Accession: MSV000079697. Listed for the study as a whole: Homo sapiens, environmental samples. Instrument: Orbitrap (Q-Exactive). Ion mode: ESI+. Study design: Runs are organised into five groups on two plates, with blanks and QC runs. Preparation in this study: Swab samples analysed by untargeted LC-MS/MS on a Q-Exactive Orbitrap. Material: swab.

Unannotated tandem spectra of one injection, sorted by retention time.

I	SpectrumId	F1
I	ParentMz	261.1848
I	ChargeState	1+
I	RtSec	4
                  mz    RelativeIntensity
             87.0451                    5
            149.0253                   18
            164.9318                    7
            205.1247                    6
            261.1848                  100

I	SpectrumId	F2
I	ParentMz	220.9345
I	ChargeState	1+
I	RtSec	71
                  mz    RelativeIntensity
             90.9771                  100
             91.0551                   10
            119.0494                   51
            135.0455                   14
            161.0981                    6
            163.0387                   35
            163.0761                   10
            174.9855                   13
            178.1225                   68
            196.9425                    7
            198.0214                   22

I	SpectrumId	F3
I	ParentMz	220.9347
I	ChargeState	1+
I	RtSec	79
                  mz    RelativeIntensity
             90.9771                  100
             91.0556                   17
            119.0493                   53
            135.0453                    6
            161.0979                    5
            163.0389                   28
            163.0767                    7
            174.9869                    7
            178.1224                   62
            196.9415                    5
            198.0184                   29

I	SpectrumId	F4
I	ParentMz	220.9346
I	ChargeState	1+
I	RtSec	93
                  mz    RelativeIntensity
             90.9771                  100
             91.0550                   11
            119.0493                   48
            135.0457                   15
            149.0611                    4
            161.0973                    6
            163.0411                   31
            163.0751                   33
            174.9861                    7
            178.1226                   63
            196.9431                    4
            198.0031                    9
            198.0214                   27
            200.0184                    6

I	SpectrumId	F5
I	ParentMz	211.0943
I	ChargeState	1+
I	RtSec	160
                  mz    RelativeIntensity
             91.0547                  100
            105.0347                    5
            120.0822                   13
            129.0494                   10
            145.0427                   17
            149.0616                   13
            181.1036                    9
            195.1343                   12
            211.0946                   22

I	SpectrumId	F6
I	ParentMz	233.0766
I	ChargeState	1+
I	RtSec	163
                  mz    RelativeIntensity
             76.9718                    3
             88.0228                    3
             99.9885                   19
            117.9976                   21
            118.0877                   12
            136.0094                    4
            158.9295                    3
            161.0596                    2
            176.9408                    3
            188.9699                    5
            193.9322                    6
            206.9818                    4
            211.9434                    3
            233.0761                  100

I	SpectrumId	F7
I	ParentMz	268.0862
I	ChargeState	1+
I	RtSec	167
                  mz    RelativeIntensity
            105.0348                    9
            171.0341                    4
            227.0586                   45
            245.0485                   18
            245.0693                  100
            246.0771                   13
            263.0800                   64
            264.0866                    4

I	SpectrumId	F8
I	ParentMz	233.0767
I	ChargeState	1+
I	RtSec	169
                  mz    RelativeIntensity
             83.1048                    2
             88.0224                    3
             90.9784                    2
             96.8591                    2
             99.9884                   15
            113.9647                    4
            117.9976                   20
            118.0876                    5
            131.9761                    3
            136.0096                    3
            173.9056                    3
            179.0723                    3
            188.9710                   10
            193.9318                    8
            206.9798                    8
            211.9421                    8
            211.9860                    3
            215.0669                    3
            233.0762                  100

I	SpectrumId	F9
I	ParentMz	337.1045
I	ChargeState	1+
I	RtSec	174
                  mz    RelativeIntensity
             98.0798                    5
            149.0725                   18
            173.0822                    6
            292.2012                    4
            296.1545                    4
            315.8876                    5
            320.6953                    4
            337.1038                  100

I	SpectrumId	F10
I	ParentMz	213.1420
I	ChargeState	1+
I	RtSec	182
                  mz    RelativeIntensity
             84.9610                    3
             88.0769                    3
             91.0554                    1
             95.0869                    2
            100.1125                    5
            113.0174                    1
            129.0479                   18
            131.0287                    4
            133.1024                    1
            145.0426                   25
            147.0231                    2
            149.9408                    2
            176.9399                    1
            179.1024                    4
            195.1339                   18
            196.1357                    4
            197.1131                    9
            198.1153                    1
            213.1416                  100

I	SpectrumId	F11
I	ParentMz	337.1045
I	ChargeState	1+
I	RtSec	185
                  mz    RelativeIntensity
            149.0728                   25
            259.9596                    5
            337.1042                  100

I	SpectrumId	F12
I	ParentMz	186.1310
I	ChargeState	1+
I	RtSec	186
                  mz    RelativeIntensity
             75.0266                   20
             79.0215                   40
             84.9611                   17
             88.0220                   26
             90.9490                   12
             93.0370                   46
             95.0173                   27
            105.9361                   13
            107.0528                   12
            118.9677                   16
            119.9753                   45
            123.9456                   17
            128.9509                   20
            135.9453                   14
            145.1043                   17
            146.9610                   16
            163.1147                  100
            163.9400                   39
            163.9675                   11
            164.1172                   14
            164.9830                   42
            181.9506                   33

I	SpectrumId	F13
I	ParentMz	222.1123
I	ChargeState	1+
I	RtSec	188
                  mz    RelativeIntensity
             91.0555                   12
             93.0711                   16
            113.9639                   82
            119.0493                   43
            121.0665                   12
            131.9758                   32
            132.9599                   13
            137.9657                   11
            141.9585                   76
            155.9747                   87
            156.9826                   45
            159.9490                   12
            159.9692                  100
            163.0408                   16
            163.0759                    9
            165.0547                   34
            174.9951                   18
            177.9563                   56
            178.1223                   35
            199.9996                    7
            200.9721                   87
            222.1159                   78

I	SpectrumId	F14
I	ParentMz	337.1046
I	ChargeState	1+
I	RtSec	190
                  mz    RelativeIntensity
            140.0696                    4
            149.0726                   20
            315.8913                    6
            337.1041                  100

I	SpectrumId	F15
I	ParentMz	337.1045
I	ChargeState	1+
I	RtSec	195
                  mz    RelativeIntensity
            109.9763                    3
            111.9839                    4
            124.0086                    3
            149.0730                   18
            275.0620                   16
            337.1039                  100

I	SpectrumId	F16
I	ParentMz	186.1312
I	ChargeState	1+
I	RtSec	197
                  mz    RelativeIntensity
             75.0266                   16
             79.0216                   41
             83.0861                    8
             84.9602                   12
             88.0221                   18
             90.9482                   10
             93.0370                   46
             95.0164                   26
            105.9349                   10
            107.0537                   14
            118.9674                   10
            119.9753                   34
            123.1185                   11
            123.9468                   11
            128.9510                   13
            145.1043                   20
            146.9613                   10
            163.1147                  100
            163.9403                   27
            164.1163                   12
            164.9831                   25
            181.9506                   17

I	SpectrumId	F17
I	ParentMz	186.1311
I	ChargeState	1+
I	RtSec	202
                  mz    RelativeIntensity
             75.0267                   18
             77.0059                    9
             79.0216                   42
             81.0015                    6
             84.9602                   10
             88.0221                   16
             90.9481                   10
             93.0371                   47
             95.0164                   25
            105.9354                    7
            107.0526                   13
            118.9678                    9
            119.9754                   21
            123.9454                    9
            128.9507                    9
            145.1042                   23
            163.1148                  100
            163.9401                   23
            164.1171                   13
            164.9831                   23
            181.1254                    8
            181.9506                   16

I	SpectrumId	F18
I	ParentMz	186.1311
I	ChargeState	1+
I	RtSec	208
                  mz    RelativeIntensity
             75.0266                   14
             77.0060                    6
             79.0215                   40
             84.9602                    8
             88.0229                   13
             90.9482                    8
             93.0371                   41
             95.0163                   26
            105.9352                    7
            107.0526                   10
            118.9676                    6
            119.9753                   18
            123.9454                    8
            128.9525                   11
            145.1042                   19
            146.9614                    6
            163.1147                  100
            163.9424                   17
            164.1173                   12
            164.9829                   18
            181.1280                    8
            181.9505                   14

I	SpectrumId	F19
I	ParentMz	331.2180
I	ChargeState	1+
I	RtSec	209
                  mz    RelativeIntensity
            114.9041                    3
            135.1169                    2
            149.0596                   39
            214.8777                    2
            308.9035                    8
            331.2166                  100

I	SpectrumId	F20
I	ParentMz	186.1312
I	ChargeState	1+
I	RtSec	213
                  mz    RelativeIntensity
             75.0267                   15
             77.0060                    8
             79.0216                   40
             83.0861                    6
             84.9602                    9
             88.0221                   11
             90.9482                    6
             93.0371                   43
             95.0163                   25
            107.0526                   10
            118.9677                    6
            119.9754                   15
            121.0680                    7
            123.9454                    8
            128.9510                    8
            145.1042                   19
            163.1148                  100
            163.9401                   14
            164.1168                   11
            164.9830                   13
            181.1254                    7
            181.9504                   11

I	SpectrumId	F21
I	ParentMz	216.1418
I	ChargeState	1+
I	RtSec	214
                  mz    RelativeIntensity
             77.0763                    1
             80.9489                    2
             83.0866                    2
             92.0530                   13
             95.0862                    2
             97.0657                    1
            118.9514                    1
            130.0344                    1
            132.0491                    2
            135.1184                    2
            153.1289                    3
            157.0262                   14
            176.1463                   12
            184.9579                    3
            194.9413                   23
            212.9544                   10
            216.1413                  100

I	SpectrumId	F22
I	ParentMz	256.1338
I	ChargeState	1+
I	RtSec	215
                  mz    RelativeIntensity
             84.9608                    6
             89.0608                    4
            140.0682                  100
            158.9291                    5
            204.9350                    6
            232.9279                   23
            250.9412                   12
            256.1348                   33

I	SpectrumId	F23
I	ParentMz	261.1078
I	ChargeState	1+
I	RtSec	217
                  mz    RelativeIntensity
             90.9772                   61
            105.1350                    5
            149.0241                   18
            171.0156                   12
            198.0464                    7
            215.0553                    7
            256.9417                    7
            261.1107                  100

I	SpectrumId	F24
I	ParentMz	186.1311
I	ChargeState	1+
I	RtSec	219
                  mz    RelativeIntensity
             75.0267                   16
             77.0059                   10
             79.0216                   45
             81.0008                    8
             84.9603                    9
             88.0220                   14
             90.9483                    6
             93.0371                   47
             95.0163                   27
            105.9350                    7
            107.0527                   10
            118.9688                    5
            119.9753                   17
            123.9457                    7
            128.9509                    7
            145.1043                   21
            163.1148                  100
            163.9402                   14
            164.1176                   12
            164.9829                   14
            181.1249                    7
            181.9509                   10

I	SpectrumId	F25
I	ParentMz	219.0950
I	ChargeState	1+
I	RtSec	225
                  mz    RelativeIntensity
             90.9771                   85
            154.9432                    4
            172.9543                    8
            190.9653                    3
            198.0197                    3
            219.0949                  100

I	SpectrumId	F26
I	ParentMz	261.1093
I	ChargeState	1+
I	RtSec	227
                  mz    RelativeIntensity
             88.8814                    1
             90.9771                   17
             94.9272                    2
            171.0153                    2
            214.2199                    7
            243.1402                    2
            261.1085                  100

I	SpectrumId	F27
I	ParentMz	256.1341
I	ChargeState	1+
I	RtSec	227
                  mz    RelativeIntensity
             84.9610                   14
             89.0608                   11
             95.0866                    6
            123.1181                    4
            140.0681                  100
            158.9289                    4
            176.9402                    5
            232.9317                   15
            250.9423                   15
            256.1338                   30

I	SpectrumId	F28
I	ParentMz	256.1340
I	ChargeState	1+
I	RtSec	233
                  mz    RelativeIntensity
             84.9607                    7
            140.0681                  100
            204.9349                    6
            232.9313                   21
            250.9422                   16
            256.1344                   39

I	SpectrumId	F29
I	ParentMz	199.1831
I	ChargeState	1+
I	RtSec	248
                  mz    RelativeIntensity
             81.0708                    4
             83.0868                   11
             88.9688                   12
             95.0870                    9
            100.0762                   26
            107.0868                    8
            107.9518                   11
            114.9718                   36
            125.0038                   11
            125.9623                   10
            128.9508                  100
            135.9454                   40
            140.0471                   13
            146.9612                   78
            153.9559                   30
            158.0038                    6
            158.1560                   12
            158.9614                   41
            176.9716                   23
            199.1806                   30

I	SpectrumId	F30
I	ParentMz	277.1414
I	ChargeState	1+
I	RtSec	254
                  mz    RelativeIntensity
             80.9489                   14
             93.0708                    4
            149.0231                   42
            213.9223                   24
            219.0573                   35
            235.1709                    4
            236.9409                    4
            242.8639                    4
            277.1452                  100

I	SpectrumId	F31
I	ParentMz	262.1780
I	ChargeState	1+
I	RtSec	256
                  mz    RelativeIntensity
             88.0225                    8
             90.9771                  100
            171.0152                   14
            245.1560                   17
            245.9549                   10

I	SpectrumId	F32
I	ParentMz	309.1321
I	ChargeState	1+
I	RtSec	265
                  mz    RelativeIntensity
             84.0112                    4
             93.0710                    5
             98.0730                    4
            121.1024                    5
            188.8170                    5
            240.9906                    5
            309.1357                  100

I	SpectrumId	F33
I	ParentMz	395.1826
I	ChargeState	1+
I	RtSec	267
                  mz    RelativeIntensity
            102.0755                    3
            198.2521                    3
            379.3185                   10
            395.1823                  100

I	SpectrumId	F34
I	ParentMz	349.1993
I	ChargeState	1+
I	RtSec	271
                  mz    RelativeIntensity
             90.9781                   19
            115.8404                    4
            169.1271                    5
            315.1998                    5
            349.1983                  100

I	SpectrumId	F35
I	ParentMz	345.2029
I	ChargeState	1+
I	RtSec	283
                  mz    RelativeIntensity
             80.9492                   11
             81.0710                    3
             83.0868                    3
             89.0613                    3
             95.0168                    4
             95.0868                    4
            130.9436                    3
            136.8754                    3
            334.0860                    3
            345.2027                  100

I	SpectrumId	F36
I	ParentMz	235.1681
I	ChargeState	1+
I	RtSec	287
                  mz    RelativeIntensity
             85.0658                    4
             90.9776                   10
             99.9883                   21
            107.0865                    9
            117.9990                   18
            118.0867                    5
            119.0870                    4
            123.0821                    5
            128.0333                    4
            136.0085                    7
            169.9347                    6
            177.0553                    7
            177.0934                    4
            179.1086                    7
            183.9141                    6
            188.9693                    4
            193.9033                    4
            206.9811                    9
            211.9845                    5
            213.9254                   21
            217.1604                    5
            235.1682                  100

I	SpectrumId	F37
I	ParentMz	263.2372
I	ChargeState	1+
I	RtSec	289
                  mz    RelativeIntensity
             81.0709                   10
             83.0869                    6
             93.0710                    8
             95.0866                   12
            109.1024                   10
            121.1019                    9
            125.0965                    5
            135.1177                    8
            146.0442                    6
            174.8192                    5
            177.1301                    7
            205.0875                    6
            219.1745                    7
            245.1573                    6
            245.2286                    9
            247.1723                   10
            263.2408                  100

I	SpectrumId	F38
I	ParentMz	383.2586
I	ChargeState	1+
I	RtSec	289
                  mz    RelativeIntensity
             95.0864                   76
            111.9752                   84
            195.1008                  100
            231.7488                  100
            263.1036                   82

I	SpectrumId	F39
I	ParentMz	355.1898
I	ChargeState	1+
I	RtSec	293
                  mz    RelativeIntensity
             90.9771                   41
             95.0168                    4
             95.0867                    4
            158.9650                    4
            163.0775                    7
            163.1142                    4
            164.0830                   25
            189.0926                   10
            191.1066                   21
            193.1244                   11
            203.1099                    4
            213.1421                   22
            220.9375                   18
            257.0847                    5
            281.1165                   22
            285.1160                   14
            293.2148                    4
            299.1275                   53
            300.1374                   16
            308.8988                   27
            309.9034                    7
            355.1889                  100

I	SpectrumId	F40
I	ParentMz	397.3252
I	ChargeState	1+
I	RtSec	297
                  mz    RelativeIntensity
            379.2688                    6
            379.3133                  100
            380.3160                   31
            397.3250                   38

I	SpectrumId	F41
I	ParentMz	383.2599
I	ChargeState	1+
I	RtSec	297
                  mz    RelativeIntensity
            112.9300                    4
            131.8703                    5
            317.1396                    5
            332.1436                    5
            336.9031                    5
            383.2589                  100

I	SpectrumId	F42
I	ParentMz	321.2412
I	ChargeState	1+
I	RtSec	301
                  mz    RelativeIntensity
             81.0710                    7
             95.0865                   13
            105.0711                    6
            107.0872                    6
            109.1027                   15
            121.1027                    6
            123.1183                    7
            127.0766                    6
            135.1180                    5
            137.0979                    5
            257.1919                    8
            259.2078                    5
            261.1881                    6
            275.2039                    6
            275.2405                    5
            287.2047                   16
            299.1569                    5
            303.2004                   19
            303.2341                    7
            304.2033                    6
            305.2102                   47
            321.2455                  100

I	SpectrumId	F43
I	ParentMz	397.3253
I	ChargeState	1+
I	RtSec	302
                  mz    RelativeIntensity
            379.3136                  100
            380.3163                   33
            381.3224                    7
            397.3240                   39

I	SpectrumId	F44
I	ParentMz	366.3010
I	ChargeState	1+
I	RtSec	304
                  mz    RelativeIntensity
             81.0713                   12
             88.9647                    8
             95.0865                   10
            109.1029                   21
            182.1734                   10
            225.1621                   11
            257.2292                   12
            303.2054                   13
            303.2365                   56
            304.2398                    9
            305.2143                   16
            321.2079                   17
            321.2459                   91
            325.1826                   17
            327.1919                   83
            366.3024                  100

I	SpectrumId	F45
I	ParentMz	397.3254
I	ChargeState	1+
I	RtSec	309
                  mz    RelativeIntensity
            296.2948                   24
            379.2690                    4
            379.3134                  100
            380.3164                   34
            381.3139                    6
            397.3245                   30

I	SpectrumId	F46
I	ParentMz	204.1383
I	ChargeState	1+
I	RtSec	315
                  mz    RelativeIntensity
             93.0711                    1
             95.0869                    3
            105.0714                    1
            107.0617                    1
            107.0866                    1
            109.1023                    1
            113.9652                   16
            119.0869                    1
            121.1025                    2
            131.9742                   11
            135.0819                    1
            135.1185                    2
            145.1024                    1
            147.0815                    1
            148.0883                    3
            149.0233                    9
            149.0973                    1
            154.9916                    1
            163.1137                    1
            187.1500                    1
            189.1171                    3
            204.1413                  100

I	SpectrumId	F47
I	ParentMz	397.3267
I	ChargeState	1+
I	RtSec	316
                  mz    RelativeIntensity
             89.0602                    7
            296.2944                   12
            357.1536                    8
            379.2686                    5
            379.3134                  100
            380.3164                   39
            381.3228                    6
            397.3279                   20

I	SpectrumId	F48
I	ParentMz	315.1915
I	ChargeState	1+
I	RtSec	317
                  mz    RelativeIntensity
             81.0712                    4
             83.0868                    2
             95.0859                    6
            105.0340                    6
            109.1027                    5
            149.0597                   28
            150.0651                    5
            175.1136                    2
            185.0319                    4
            187.1145                    4
            213.1290                    2
            229.1604                    2
            231.1378                    8
            243.1777                    3
            269.1945                    4
            270.1961                    2
            271.1707                    2
            271.2088                    5
            285.1885                    2
            297.1882                    2
            299.2054                    7
            315.1911                  100

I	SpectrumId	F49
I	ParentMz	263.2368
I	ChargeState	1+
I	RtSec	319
                  mz    RelativeIntensity
             81.0704                   82
             83.0860                   15
             93.0713                   22
             95.0860                  100
            105.0703                   17
            107.0858                   24
            109.1014                   68
            119.0858                   23
            121.1014                   33
            123.1169                   31
            133.1012                   25
            135.1186                   28
            137.1325                   16
            147.1167                   31
            149.1325                   28
            161.1325                   25
            163.1479                   18
            165.1661                   15
            175.1505                   20
            189.1637                   15
            245.2261                   76
            246.2301                   20

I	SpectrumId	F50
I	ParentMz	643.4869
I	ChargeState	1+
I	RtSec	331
                  mz    RelativeIntensity
             89.0601                    6
            299.1954                    5
            343.2215                  100
            344.2249                   30
            345.2369                   36

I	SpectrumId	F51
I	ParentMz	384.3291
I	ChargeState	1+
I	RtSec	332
                  mz    RelativeIntensity
             81.0712                    2
             83.0866                    2
             85.0773                    2
             92.0530                   11
             95.0870                    4
             97.1024                    1
            109.1017                    3
            121.0666                    2
            121.1025                    2
            123.1182                    2
            132.0493                    2
            135.1180                    1
            227.1276                    5
            255.1258                    1
            343.2218                   25
            344.2251                    7
            345.2383                   14
            369.1307                    2
            384.3286                  100

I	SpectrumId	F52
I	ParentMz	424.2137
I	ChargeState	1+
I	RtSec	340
                  mz    RelativeIntensity
            333.1508                    7
            335.1664                   35
            336.1685                    9
            337.1819                  100
            338.1851                   26
            339.1859                    4
            353.1764                    8
            355.1926                   97
            356.1957                   26
            365.1904                    6
            378.2081                    5

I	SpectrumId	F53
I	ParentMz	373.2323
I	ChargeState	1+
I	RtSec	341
                  mz    RelativeIntensity
             90.9771                   59
            327.1918                    5
            327.2267                  100
            328.2305                   25
            329.2448                    7

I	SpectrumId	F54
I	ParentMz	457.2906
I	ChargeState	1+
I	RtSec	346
                  mz    RelativeIntensity
             81.0710                   17
             83.0867                   17
             85.0773                   39
             89.0610                   10
             95.0869                   45
             97.1022                   17
            103.0875                   20
            109.1028                   39
            111.9936                   10
            123.1180                   15
            189.0172                   13
            315.1613                  100
            316.1642                   18
            324.2158                   10
            331.1542                   16
            347.1825                   11
            385.2439                   14
            441.3203                   11

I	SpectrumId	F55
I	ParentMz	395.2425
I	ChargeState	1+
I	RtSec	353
                  mz    RelativeIntensity
             81.0712                    7
             83.0868                    3
             89.0609                    3
             95.0868                    8
             97.1025                    6
            121.1023                    2
            158.9966                    4
            173.0126                    3
            174.9923                    7
            189.0083                    7
            303.2342                   11
            331.1775                   12
            333.1772                    3
            339.1973                    4
            349.1942                   12
            349.2408                   37
            350.2007                    3
            350.2430                    8
            351.1872                    3
            379.2715                    3
            379.3202                    3
            395.2397                  100

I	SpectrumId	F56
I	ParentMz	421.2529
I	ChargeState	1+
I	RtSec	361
                  mz    RelativeIntensity
             89.0608                    7
            174.9918                    7
            189.0091                    8
            195.1236                    6
            335.1720                   16
            336.1743                    8
            337.1813                   25
            339.1987                   12
            353.1840                    9
            355.1918                   25
            357.2079                  100
            358.2121                   26
            359.2104                   13
            375.2253                   37
            375.2683                    5
            376.2298                   12
            377.2268                    8
            377.2705                    7

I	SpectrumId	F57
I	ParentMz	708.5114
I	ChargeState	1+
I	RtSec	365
                  mz    RelativeIntensity
            327.0772                    8
            383.1404                   24
            384.1441                    9
            439.2029                   54
            440.2057                   19
            495.2653                  100
            496.2685                   42
            497.2737                    5
            551.3277                   50
            552.3316                   24
            553.3350                    4
            607.3906                   46
            608.3946                   25
            609.3973                    5
            663.4529                   38
            664.4564                   25
            665.4611                    4

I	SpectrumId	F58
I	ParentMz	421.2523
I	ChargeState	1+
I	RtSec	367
                  mz    RelativeIntensity
             89.0610                    6
            173.0130                    6
            174.9926                    6
            189.0055                    9
            335.1666                   19
            337.1823                   31
            338.1915                    7
            339.1975                   17
            341.2065                    5
            353.1844                    6
            355.1926                   23
            356.2022                    7
            357.2084                  100
            358.2114                   28
            359.2094                   17
            375.2171                   50
            376.2292                   14
            377.2211                   10
            380.2289                    4

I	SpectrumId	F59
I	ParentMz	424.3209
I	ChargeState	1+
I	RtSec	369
                  mz    RelativeIntensity
             81.0708                    2
             85.0771                    2
             89.0607                    3
             95.0864                    6
             97.1024                    3
            109.1022                    3
            110.0727                    3
            118.9683                    2
            123.1176                    2
            175.0092                    2
            176.9874                    4
            189.0081                    4
            191.0038                    4
            294.8525                    2
            337.1904                    8
            355.1990                   12
            356.1994                    3
            359.2148                    2
            361.2116                    8
            379.2210                    4
            397.2432                    2
            424.3216                  100

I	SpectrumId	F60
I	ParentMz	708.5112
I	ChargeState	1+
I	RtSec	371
                  mz    RelativeIntensity
            327.0836                   11
            383.1410                   26
            384.1508                   13
            439.2033                   54
            440.2076                   19
            495.2660                  100
            496.2683                   52
            497.2805                    9
            551.3269                   51
            552.3313                   33
            553.3421                    8
            607.3907                   52
            608.3947                   35
            609.4106                    9
            663.4544                   48
            664.4583                   30
            665.4709                    7

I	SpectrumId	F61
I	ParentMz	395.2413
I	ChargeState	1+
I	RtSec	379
                  mz    RelativeIntensity
             81.0712                    6
             83.0869                   20
             85.0658                    8
             85.0770                    6
             93.0706                    4
             95.0870                   18
             97.1026                   14
            109.1021                   12
            110.0724                    6
            111.1186                    6
            123.1179                    7
            137.1339                    4
            155.0721                    6
            189.0077                    5
            287.2028                    5
            303.2335                    8
            315.8087                    3
            349.2354                   39
            350.2425                    8
            354.3792                   19
            361.7989                    4
            395.2406                  100

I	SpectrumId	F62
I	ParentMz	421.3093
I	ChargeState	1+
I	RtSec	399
                  mz    RelativeIntensity
             81.0709                    2
             83.0868                    2
             85.0771                    1
             85.1021                    1
             89.0611                    3
             95.0866                    2
             97.1024                    1
            109.1026                    3
            110.0722                    1
            112.0880                    1
            195.1247                    1
            239.8171                    1
            250.8941                    1
            309.1903                    5
            310.1923                    1
            320.8580                    1
            335.3407                    1
            337.1842                    1
            357.2127                    1
            365.2473                   18
            366.2513                    7
            421.3094                  100

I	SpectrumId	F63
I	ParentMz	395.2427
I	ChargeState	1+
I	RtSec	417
                  mz    RelativeIntensity
             97.1023                    7
            110.0725                    5
            112.0882                    5
            227.9066                    4
            253.9442                    5
            288.2613                    4
            303.2324                    8
            331.1820                    5
            349.2343                   37
            350.2443                    5
            395.2401                  100
